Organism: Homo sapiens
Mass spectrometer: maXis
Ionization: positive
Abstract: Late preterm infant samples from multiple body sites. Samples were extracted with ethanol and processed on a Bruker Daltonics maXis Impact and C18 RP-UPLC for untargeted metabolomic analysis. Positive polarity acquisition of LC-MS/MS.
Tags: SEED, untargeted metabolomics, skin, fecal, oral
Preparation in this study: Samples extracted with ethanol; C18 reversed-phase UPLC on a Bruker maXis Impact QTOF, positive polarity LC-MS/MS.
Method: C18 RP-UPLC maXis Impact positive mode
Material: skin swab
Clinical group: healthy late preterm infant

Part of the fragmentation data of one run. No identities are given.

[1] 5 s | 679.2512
- over 30%: 365.1364 / 337.1053
- 10 to 30%: 366.1403
- up to 10%: 367.1480 / 366.0946 / 338.1088 / 337.0410

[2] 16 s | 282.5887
- over 30%: 203.0413 / 192.0558 / 185.0306 / 183.0509 / 173.0309 / 161.0300 / 155.0198 / 143.0197
- 10 to 30%: 245.0534 / 239.0573 / 227.0428 / 221.0523 / 215.0399 / 191.0393 / 187.0279 / 175.0321 / 174.0364 / 167.0194 / 163.0351 / 162.0414 / 157.0331 / 156.0222 / 153.0391 / 147.0412 / 145.0349 / 144.0312 / 138.0341 / 137.0302 / 132.0350 / 131.0191 / 129.0307 / 127.0390 / 119.0187 / 102.0249 / 97.0300 / 85.0298

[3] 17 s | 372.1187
- over 30%: 192.0559 / 183.0511 / 173.0312
- 10 to 30%: 221.0529 / 203.0421 / 200.0454 / 193.0559 / 191.0411 / 185.0312 / 174.0435 / 162.0452 / 161.0325 / 156.0455 / 155.0202 / 153.0405 / 147.0403 / 145.0484 / 138.0344 / 127.0402
- up to 10%: 281.0740 / 263.0620 / 245.0529 / 239.0628 / 219.0181 / 189.0111 / 184.0506 / 182.0336 / 177.0073 / 175.0303 / 167.0216 / 165.0406 / 163.0453 / 159.0372 / 144.0354 / 143.0212 / 97.0290

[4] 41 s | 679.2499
- over 30%: 365.1363 / 337.1051
- 10 to 30%: 366.1393
- up to 10%: 622.0174 / 367.1439 / 365.0705 / 365.0395 / 339.1106 / 338.1078 / 338.0632

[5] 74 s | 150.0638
- over 30%: 105.0357
- 10 to 30%: 95.0501 / 77.0383
- up to 10%: 106.0480 / 96.0521

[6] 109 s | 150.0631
- over 30%: 105.0355 / 95.0503
- 10 to 30%: 77.0384
- up to 10%: 106.0396

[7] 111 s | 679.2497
- over 30%: 365.1365 / 337.1049
- 10 to 30%: 366.1389
- up to 10%: 622.0270 / 470.1291 / 467.1919 / 367.1428 / 365.0608 / 339.1150 / 338.1083 / 337.0504 / 243.0982 / 163.0805

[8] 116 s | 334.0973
- over 30%: 149.0600
- 10 to 30%: 150.0645 / 105.0339
- up to 10%: 261.0288 / 215.0231 / 197.0130 / 179.0040 / 137.0595 / 106.0385

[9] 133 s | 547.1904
- over 30%: 337.1034
- 10 to 30%: 338.1077 / 233.0795
- up to 10%: 365.1355 / 339.1184 / 234.0737

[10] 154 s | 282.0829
- over 30%: 205.0480 / 204.0452 / 157.0150 / 156.0112 / 125.0895 / 124.0871 / 108.0445
- 10 to 30%: 280.0930 / 214.1164 / 213.1123 / 206.0415 / 187.0348 / 186.0310 / 158.0094 / 109.0468 / 93.0545 / 92.0498
- up to 10%: 279.0893 / 265.1417 / 191.0249 / 189.0371 / 188.0277 / 185.0801 / 169.0491 / 154.0616 / 143.0029 / 128.9879 / 126.0888 / 124.0541 / 123.0753 / 122.0734 / 120.0539 / 111.0645 / 105.0350 / 98.9757 / 95.0593

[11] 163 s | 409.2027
- over 30%: 409.2026 / 391.1937
- 10 to 30%: 407.1860 / 392.1941
- up to 10%: 393.2009 / 261.0577 / 149.0607

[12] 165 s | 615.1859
- over 30%: 337.1037
- 10 to 30%: 338.1071 / 301.0739
- up to 10%: 339.1090 / 336.9943 / 303.0815 / 302.0775

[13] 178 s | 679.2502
- over 30%: 365.1350 / 337.1048
- 10 to 30%: 366.1390 / 338.1064
- up to 10%: 367.1740 / 367.1426 / 339.1101 / 181.0477 / 163.0798

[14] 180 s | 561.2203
- over 30%: 387.1321 / 249.0646 / 231.0541
- 10 to 30%: 388.1349 / 213.0441
- up to 10%: 527.1555 / 405.1412 / 389.1370 / 338.1007 / 337.1059 / 305.0854 / 267.0738 / 251.0677 / 250.0682 / 233.0553 / 232.0576

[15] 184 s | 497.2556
- over 30%: 497.2552 / 479.2437 / 267.1566
- 10 to 30%: 495.2383 / 480.2478 / 181.0490 / 137.0615
- up to 10%: 435.2095 / 337.1036 / 283.0812 / 281.0977 / 271.0994 / 268.1596 / 265.1422 / 261.1041 / 257.1337 / 253.1397 / 251.1284 / 249.0647 / 235.0829 / 233.0508

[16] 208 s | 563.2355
- over 30%: 319.1048 / 301.0955
- 10 to 30%: 337.1038 / 320.1096 / 267.1553 / 263.0815 / 247.0951 / 245.0690
- up to 10%: 563.2372 / 379.1405 / 365.1404 / 338.1085 / 323.1500 / 323.1313 / 321.1751 / 321.1295 / 317.0696 / 307.1484 / 305.1353 / 303.1198 / 302.0979 / 299.0903 / 299.0553 / 286.0978 / 285.1282 / 281.1378 / 281.0896 / 268.1633 / 264.0840 / 261.0443 / 251.1249 / 249.0700 / 248.0976 / 246.0696 / 227.0602 / 223.1290

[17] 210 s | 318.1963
- over 30%: 150.0626 / 149.0600 / 105.0336
- 10 to 30%: 167.0706 / 167.0360 / 151.0641 / 147.0448 / 106.0367
- up to 10%: 261.0429 / 247.0842 / 245.0726 / 243.0345 / 181.0478 / 165.0185 / 155.1067 / 153.0260 / 133.0864 / 102.0665 / 73.0298

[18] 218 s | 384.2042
- over 30%: 384.2053
- 10 to 30%: 382.2333 / 382.1902 / 381.6983 / 381.2281 / 381.1914 / 251.0773 / 249.0998 / 149.0528 / 133.0853 / 89.0590

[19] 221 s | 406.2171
- over 30%: 406.2161
- 10 to 30%: 403.7106 / 403.2061 / 233.0760 / 177.1130
- up to 10%: 404.7069 / 404.2160 / 381.1908 / 321.1235 / 285.0650 / 251.0728 / 240.1095 / 189.0442 / 179.0678 / 161.0618 / 149.0620 / 144.0789 / 133.0873 / 105.0333 / 89.0612

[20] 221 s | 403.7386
- over 30%: 285.0644 / 267.0546 / 251.0772 / 233.0753 / 218.0966 / 215.0227 / 197.0151 / 196.0863 / 177.1082 / 167.0739 / 163.0736 / 149.0601 / 144.0782 / 135.0784 / 133.0858 / 105.0337 / 89.0604
- 10 to 30%: 306.1537 / 174.0761

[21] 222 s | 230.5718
- over 30%: 215.0225 / 197.0128 / 179.0015 / 149.0594 / 105.0341
- 10 to 30%: 160.9911 / 95.0490
- up to 10%: 220.0262 / 219.0153 / 217.0235 / 216.0257 / 202.0134 / 201.0056 / 199.0150 / 198.0154 / 181.0406 / 180.0047 / 163.0272 / 161.9950 / 150.0640 / 145.0159 / 137.0123 / 119.0013 / 117.0010 / 106.0387 / 100.9928 / 77.0394 / 56.9658

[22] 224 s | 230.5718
- over 30%: 215.0227 / 197.0125 / 179.0019 / 149.0595 / 105.0343
- 10 to 30%: 160.9909 / 106.0379 / 95.0489
- up to 10%: 219.0141 / 217.0228 / 216.0256 / 202.0123 / 199.0139 / 198.0163 / 184.0049 / 181.0381 / 180.0041 / 165.9946 / 163.0281 / 161.9963 / 150.0638 / 147.9844 / 145.0168 / 137.0130 / 119.0028 / 117.0014 / 107.0401 / 100.9908 / 77.0386 / 56.9674

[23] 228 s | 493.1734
- over 30%: 301.0957
- 10 to 30%: 319.1066 / 303.0316 / 302.0989 / 285.0645 / 283.0851 / 267.0533 / 215.0231
- up to 10%: 493.1734 / 320.1078 / 305.0301 / 303.0897 / 297.1472 / 286.0638 / 284.0892 / 283.1485 / 281.1720 / 281.1331 / 279.1375 / 275.1162 / 273.1022 / 267.1213 / 265.0722 / 257.1060 / 255.0902 / 251.1623 / 249.0426 / 239.0966 / 233.0759 / 197.0141 / 185.0798 / 181.0457 / 179.0012 / 151.0384 / 149.0587 / 133.0769

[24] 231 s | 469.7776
- over 30%: 468.2643 / 467.2585 / 261.1082 / 233.0802 / 177.1122 / 144.0778 / 133.0878 / 89.0595
- 10 to 30%: 447.2278 / 351.1757 / 301.1047 / 297.1010 / 285.0633 / 267.0876 / 264.1274 / 263.1303 / 257.0703 / 247.0870 / 215.0262 / 166.0921 / 111.0747 / 105.0338

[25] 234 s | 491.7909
- over 30%: 489.2659 / 303.1431 / 285.0672 / 281.1712 / 279.1577 / 267.0498 / 233.0804 / 215.0214 / 177.1082 / 166.0908 / 144.0745 / 133.0866 / 102.0687 / 89.0599
- 10 to 30%: 334.1033 / 301.0936 / 188.1043 / 73.0302

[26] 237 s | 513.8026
- over 30%: 305.1374 / 233.0754 / 177.1114 / 135.1166 / 133.0861 / 80.0551
- 10 to 30%: 306.1353 / 303.0282 / 285.0974 / 234.0781 / 221.1409 / 215.0214 / 211.1690 / 197.0142 / 193.1559 / 175.1457 / 151.1479 / 144.0773 / 137.0963 / 127.0381 / 111.0723 / 109.0995 / 103.0405 / 102.0675 / 89.0585

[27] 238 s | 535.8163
- over 30%: 337.1029 / 325.1246 / 277.0998 / 177.1111 / 166.0878 / 144.0780 / 133.0860 / 89.0609
- 10 to 30%: 533.2857 / 347.1663 / 326.1291 / 323.1846 / 314.1265 / 295.1475 / 279.1593 / 233.0750 / 221.1372 / 175.0984 / 146.0903 / 124.0810

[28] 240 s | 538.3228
- over 30%: 536.2913 / 535.2855 / 337.1053 / 261.1017 / 243.0904 / 230.0705 / 146.0950 / 133.0871 / 124.0795 / 89.0604
- 10 to 30%: 365.1277 / 349.1652 / 338.1109 / 337.0592 / 325.1639 / 325.1269 / 285.0985 / 283.0876 / 277.0952 / 265.1051 / 262.1031 / 259.0884 / 155.1022 / 149.0598 / 144.0764 / 80.0534

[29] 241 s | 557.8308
- over 30%: 555.1923 / 277.0940 / 259.0833 / 177.1120 / 133.0867 / 89.0601
- 10 to 30%: 556.2737 / 556.1873 / 393.2091 / 390.0925 / 389.0866 / 371.1229 / 351.1820 / 349.1690 / 337.1102 / 317.1330 / 295.1029 / 285.0642 / 278.0955 / 261.0951 / 241.0740 / 221.1340 / 199.1225 / 166.0932 / 155.1007 / 149.0589 / 144.0760

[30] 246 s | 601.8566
- over 30%: 407.0558 / 365.1353 / 177.1119 / 166.0897 / 133.0867
- 10 to 30%: 409.0441 / 366.1360 / 337.1039 / 291.1516 / 289.1045 / 287.1216 / 285.0666 / 221.1358 / 188.1023 / 168.1036 / 149.0599 / 144.0760 / 124.0813 / 107.0471 / 89.0606

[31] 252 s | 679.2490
- over 30%: 365.1357 / 337.1038
- 10 to 30%: 366.1381 / 338.1072
- up to 10%: 677.3547 / 369.2262 / 368.1465 / 367.2077 / 367.1419 / 365.1880 / 365.0461 / 363.1775 / 351.2007 / 339.1146 / 337.1977 / 337.0385 / 335.1788 / 243.1000 / 217.0811 / 181.0507 / 177.1101 / 144.0784 / 133.0879 / 89.0601

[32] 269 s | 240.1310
- over 30%: 105.0337
- 10 to 30%: 163.0756 / 95.0492
- up to 10%: 164.0788 / 106.0379 / 77.0395

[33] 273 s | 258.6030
- over 30%: 215.0229 / 163.0757 / 105.0338
- 10 to 30%: 197.0122 / 179.0021 / 106.0374
- up to 10%: 233.0340 / 229.0376 / 217.0231 / 216.0260 / 211.0279 / 209.0701 / 198.0182 / 193.0186 / 183.0343 / 180.0059 / 164.0807 / 160.9907 / 151.0277 / 149.0165 / 133.0168 / 131.0019 / 117.0010 / 95.0492 / 77.0392 / 56.9679

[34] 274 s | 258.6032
- over 30%: 215.0228 / 163.0759 / 105.0340
- 10 to 30%: 197.0130 / 179.0021 / 106.0373
- up to 10%: 233.0343 / 229.0399 / 216.0281 / 211.0255 / 209.0676 / 207.0539 / 191.0600 / 189.0411 / 183.0308 / 180.0045 / 164.0794 / 160.9909 / 151.0256 / 133.0178 / 123.0438 / 112.9912 / 95.0496 / 77.0399 / 59.0514

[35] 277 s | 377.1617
- over 30%: 295.0853 / 258.1009 / 215.0229 / 197.0129
- 10 to 30%: 313.0952 / 209.0691 / 206.0883 / 197.0836 / 179.0018 / 105.0339
- up to 10%: 319.0516 / 314.1011 / 296.0881 / 289.1321 / 277.0733 / 260.0968 / 259.1035 / 255.0538 / 249.1025 / 237.0437 / 233.0337 / 216.0279 / 198.0150 / 191.0601 / 189.0434 / 180.0054 / 173.0477 / 166.0571 / 163.0771 / 160.9916 / 157.0516 / 154.0753 / 145.0713 / 136.0646 / 133.0179 / 106.0369

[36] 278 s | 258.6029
- over 30%: 215.0228 / 197.0121 / 163.0761 / 105.0340
- 10 to 30%: 179.0021 / 160.9914
- up to 10%: 233.0324 / 229.0322 / 219.0182 / 217.0245 / 216.0256 / 209.0693 / 207.0548 / 199.0105 / 198.0146 / 191.0596 / 189.0483 / 180.0049 / 173.0511 / 164.0800 / 151.0276 / 149.0139 / 133.0166 / 131.0011 / 123.0445 / 117.0909 / 117.0003 / 115.0068 / 112.9907 / 106.0369 / 95.0504 / 77.0383 / 59.0507

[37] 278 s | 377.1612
- over 30%: 295.0851 / 258.1013 / 215.0229 / 197.0125
- 10 to 30%: 313.0957 / 206.0876 / 197.0832 / 191.0603 / 179.0022 / 105.0335
- up to 10%: 319.0467 / 314.0956 / 296.0892 / 289.1320 / 277.0755 / 259.1034 / 255.0542 / 237.0410 / 233.0340 / 216.0268 / 209.0691 / 207.0546 / 198.0149 / 189.0429 / 180.0068 / 173.0483 / 166.0573 / 163.0758 / 160.9925 / 154.0743 / 151.0282 / 149.0599 / 145.0708 / 133.0532 / 131.0000 / 106.0354

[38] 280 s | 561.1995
- over 30%: 341.0898 / 323.0801 / 313.0960 / 295.0860 / 215.0238 / 197.0138
- 10 to 30%: 324.0830 / 261.1096 / 255.0559 / 179.0021
- up to 10%: 559.2888 / 457.1728 / 364.1055 / 354.2378 / 353.2290 / 343.0924 / 342.0905 / 325.0923 / 323.1839 / 323.1472 / 321.1692 / 314.1027 / 297.0890 / 296.0856 / 279.1188 / 277.0699 / 237.0462 / 233.0764 / 216.0274 / 214.9943 / 163.0731 / 160.9911

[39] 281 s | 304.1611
- over 30%: 287.1179 / 269.1058 / 215.0228 / 197.0128
- 10 to 30%: 295.0838 / 288.1221 / 271.1219 / 270.1171 / 253.1132 / 251.0961 / 247.0842 / 243.0907 / 231.0908 / 216.0256 / 213.0774 / 191.0605 / 179.0026 / 160.9908 / 105.0345
- up to 10%: 259.1238 / 238.0391 / 232.0957 / 229.0737 / 217.0732 / 209.0684 / 207.0548 / 198.0176 / 189.0448 / 173.0494 / 165.1266 / 163.1143 / 115.0069

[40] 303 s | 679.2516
- over 30%: 365.1372 / 337.1050
- 10 to 30%: 366.1404 / 353.2303 / 351.2144 / 338.1099
- up to 10%: 676.3668 / 387.2056 / 386.1941 / 385.1854 / 369.1939 / 369.1437 / 367.1838 / 367.1375 / 365.0430 / 363.1748 / 354.2378 / 352.2163 / 352.1901 / 349.2033 / 339.1096 / 337.1966 / 337.0410 / 285.1028 / 261.1089 / 247.0862 / 243.1368
